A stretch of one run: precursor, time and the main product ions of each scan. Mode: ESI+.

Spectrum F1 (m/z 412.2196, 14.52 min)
257.0901 4
313.1530 21
355.1508 100
356.1587 78
369.2158 5
412.2212 78

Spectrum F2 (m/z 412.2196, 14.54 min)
313.1721 9
355.1999 34
356.1776 100
369.2400 15

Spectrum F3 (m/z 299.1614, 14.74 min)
199.0563 100
220.0446 4
221.1151 5
225.1459 4
239.2325 6
243.1233 8
253.1775 5
257.1416 4
271.3402 10
281.2439 22
282.2720 14

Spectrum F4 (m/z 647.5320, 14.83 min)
396.2837 6
460.4864 4
508.4026 70
509.4196 4
526.5889 8
534.4621 4
535.4261 100
536.4164 9
600.5858 30
629.5596 14

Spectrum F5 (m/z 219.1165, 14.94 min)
90.9880 100
97.0687 4
121.1096 12
123.1255 7
135.1225 30
139.1192 4
140.9345 36
145.0367 7
149.0561 27
158.9109 19
161.0682 7
163.0680 23
165.1413 7
175.0319 7
177.0973 19
177.9603 35
191.1338 18
201.0984 63
202.0144 4

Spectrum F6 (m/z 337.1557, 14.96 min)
123.0383 6
135.1358 3
149.1154 5
151.1473 5
153.0992 4
207.1639 5
209.2202 8
215.1823 3
223.1983 4
235.2148 8
237.2569 3
251.2527 4
277.2533 9
279.3065 4
281.2446 8
291.3240 4
295.2090 3
301.3552 23
319.2924 100

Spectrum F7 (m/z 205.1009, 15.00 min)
81.0176 4
97.0654 3
107.0360 7
109.0685 24
121.1495 12
123.1290 31
135.0103 55
137.0153 4
146.9352 33
149.0433 100
159.0290 4
163.1316 56
163.9689 66
177.1118 18
187.0914 28

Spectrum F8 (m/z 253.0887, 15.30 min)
83.1004 5
97.1360 4
109.1113 6
113.1139 5
123.1613 11
127.1291 5
137.1371 11
138.0498 3
151.1072 17
165.2156 7
169.0542 8
175.1482 4
181.2133 4
183.2289 5
193.0702 21
195.0674 29
196.1127 5
207.2625 9
211.0379 27
217.2303 12
235.1996 100
236.2044 9

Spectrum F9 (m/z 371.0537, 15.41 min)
116.9680 11
195.0363 100
268.9502 7
285.0101 3
310.9971 8
329.0080 11
353.0440 5
355.0703 5
371.0551 6

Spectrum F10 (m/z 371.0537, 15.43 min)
194.9758 22
203.1136 3
241.2131 4
253.0789 4
259.2239 7
295.1127 5
311.2350 10
313.2510 5
315.2601 4
325.4001 5
329.0447 67
352.3206 12
353.2269 43
355.0784 100

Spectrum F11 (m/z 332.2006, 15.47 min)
135.0431 11
149.1508 10
201.0573 9
212.2261 9
216.1618 10
236.2118 13
244.2268 21
247.1248 11
248.1105 13
255.2691 11
272.2841 24
273.1913 18
274.3428 16
276.1523 13
288.3197 13
290.1222 28
297.3030 15
300.1935 17
304.2630 19
313.3128 20
314.2927 100
315.2141 85

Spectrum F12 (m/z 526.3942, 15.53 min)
227.1759 19
385.3008 51
508.5519 10
509.4275 100

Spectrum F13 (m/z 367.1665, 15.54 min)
92.0245 1
95.0844 1
128.9529 1
135.0806 1
149.0604 2
156.9180 1
176.1436 25
190.0865 20
190.1900 1
264.2373 1
294.1859 17
322.1807 9
330.3145 1
335.1091 1
343.2231 1
354.2189 1
356.9325 1
367.1672 100

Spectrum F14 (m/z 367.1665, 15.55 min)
123.1488 8
176.0680 73
190.0965 12
231.1246 7
239.1779 6
245.2152 6
277.3274 6
279.2321 7
293.3671 10
294.2364 22
307.2977 19
308.9790 55
311.2095 8
322.2518 27
325.3549 7
330.4057 6
331.3993 19
335.2098 18
340.1660 10
348.3329 9
349.3814 100
350.3675 17

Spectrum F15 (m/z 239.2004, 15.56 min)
95.0855 9
109.1011 17
113.0597 19
123.0805 8
123.1168 21
127.0754 8
133.0861 7
137.0961 10
137.1326 20
141.0914 6
151.1117 11
155.1067 12
165.1276 7
169.1220 5
182.1540 11
183.1379 24
193.1954 31
196.0398 6
197.0409 8
203.1796 9
221.1898 37
239.1983 100

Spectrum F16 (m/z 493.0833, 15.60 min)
119.0051 10
433.4198 6
474.5672 7
475.9460 100

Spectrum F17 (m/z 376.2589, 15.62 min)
209.2199 7
234.2182 6
244.1075 6
251.1547 8
293.1891 38
294.2466 12
302.1556 13
303.1111 10
313.7355 8
315.3518 7
316.1825 14
317.0841 6
319.3787 12
320.2491 14
333.8801 7
340.2099 6
341.2494 9
357.3204 8
358.3106 100
359.2558 40
360.1796 7
368.0687 7

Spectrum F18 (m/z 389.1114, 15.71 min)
102.0775 44
119.0848 38
123.1138 56
128.9542 89
149.0228 52
158.1752 46
175.1425 41
223.7745 39
327.8823 47
371.2947 100

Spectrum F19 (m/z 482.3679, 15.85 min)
183.9943 5
227.1244 14
464.3329 11
465.3480 100

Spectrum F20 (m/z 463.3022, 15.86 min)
98.0537 4
109.8483 4
128.9526 3
135.0748 4
231.1701 4
282.2807 6
283.2829 9
303.1807 25
321.2693 4
327.7135 3
375.2538 17
392.3810 4
394.6693 4
405.0798 4
405.2498 6
422.3836 4
422.4297 3
437.7707 3
445.2914 4
463.3031 100

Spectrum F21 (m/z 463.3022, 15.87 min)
164.9661 3
265.3069 5
291.2546 3
335.1746 3
362.2253 4
375.2483 3
376.3018 8
381.1077 3
401.4765 4
403.3640 7
404.1049 6
405.2975 100
419.3075 6
427.3943 8
445.2359 46
446.2500 37
455.0277 38

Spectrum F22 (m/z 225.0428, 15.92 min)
81.0489 4
83.1174 4
105.0552 6
111.1072 6
123.0994 12
124.9952 5
127.0624 5
137.1216 10
141.1063 5
151.0680 18
165.1038 13
166.0026 3
167.0628 8
169.0941 5
179.0854 11
183.0957 14
189.1720 4
197.1787 7
207.0732 100
207.9941 4
208.9783 45
211.0031 9

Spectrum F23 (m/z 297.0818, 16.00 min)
141.1362 6
167.0828 4
169.1577 4
181.1222 10
193.1584 5
205.1030 6
219.1332 60
237.0859 4
255.2314 3
261.2577 10
279.2749 100
280.2787 15
281.0945 86

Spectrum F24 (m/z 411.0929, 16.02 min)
216.9597 20
227.0615 4
245.1476 8
253.1444 8
263.2227 5
279.2024 9
285.3019 5
295.3176 4
321.3284 7
326.9228 5
333.2614 6
337.2771 6
350.6823 6
351.4338 19
353.2440 5
365.4211 6
369.2491 5
375.3171 11
392.3172 41
393.2950 100
394.3821 37
402.7721 40

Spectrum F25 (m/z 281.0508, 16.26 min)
97.0790 5
109.1460 3
123.0685 5
163.1387 4
165.1067 3
179.1475 4
221.1108 6
222.9695 7
225.1544 4
235.2030 8
239.2434 3
245.2153 25
246.2054 6
263.2005 100
264.2732 18

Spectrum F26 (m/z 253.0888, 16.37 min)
96.9972 6
109.0684 9
111.1362 7
113.0329 4
123.1322 9
127.0835 5
137.1024 6
138.1121 4
141.0081 4
151.0965 11
155.0851 7
165.1868 6
169.1604 7
177.1039 5
193.0135 16
194.9853 23
197.1348 8
207.2374 19
211.0229 28
217.2370 9
235.1994 100
236.2228 10

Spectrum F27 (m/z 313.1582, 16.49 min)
91.0896 25
149.0099 13
191.1068 4
193.0426 4
217.0559 79
235.0758 33
239.2245 3
253.2321 10
257.0583 16
267.2947 4
270.2507 9
271.2245 9
281.2703 4
284.2916 54
285.3071 23
295.1367 100
296.2203 4

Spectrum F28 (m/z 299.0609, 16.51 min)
135.0419 22
149.0889 7
183.2188 4
198.9340 10
201.2228 4
211.2355 4
215.0396 7
225.2471 7
239.1670 8
241.2249 5
245.3099 5
246.2744 4
252.1589 3
253.3062 12
257.2333 13
264.2823 19
270.3088 25
271.3146 20
281.2474 100
282.2226 34
283.0818 67

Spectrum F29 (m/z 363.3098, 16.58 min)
103.0751 4
125.1326 4
127.1482 4
171.1745 6
229.2165 19
251.0472 59
287.2584 5
307.1098 100

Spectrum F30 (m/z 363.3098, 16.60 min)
125.0748 3
127.0588 3
145.0694 4
229.1898 75
251.0944 4
287.2677 42
305.2744 5
307.1432 100
345.3233 8

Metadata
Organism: Homo sapiens
Instrument: LTQ Orbitrap Velos
Study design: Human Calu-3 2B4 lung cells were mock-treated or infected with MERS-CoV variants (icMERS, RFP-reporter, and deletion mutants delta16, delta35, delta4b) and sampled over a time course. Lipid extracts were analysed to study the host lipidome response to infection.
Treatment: mock infection
Method: lipidomics, positive mode
Time: 0 hours
Material: Calu-3 2B4 cells
Project: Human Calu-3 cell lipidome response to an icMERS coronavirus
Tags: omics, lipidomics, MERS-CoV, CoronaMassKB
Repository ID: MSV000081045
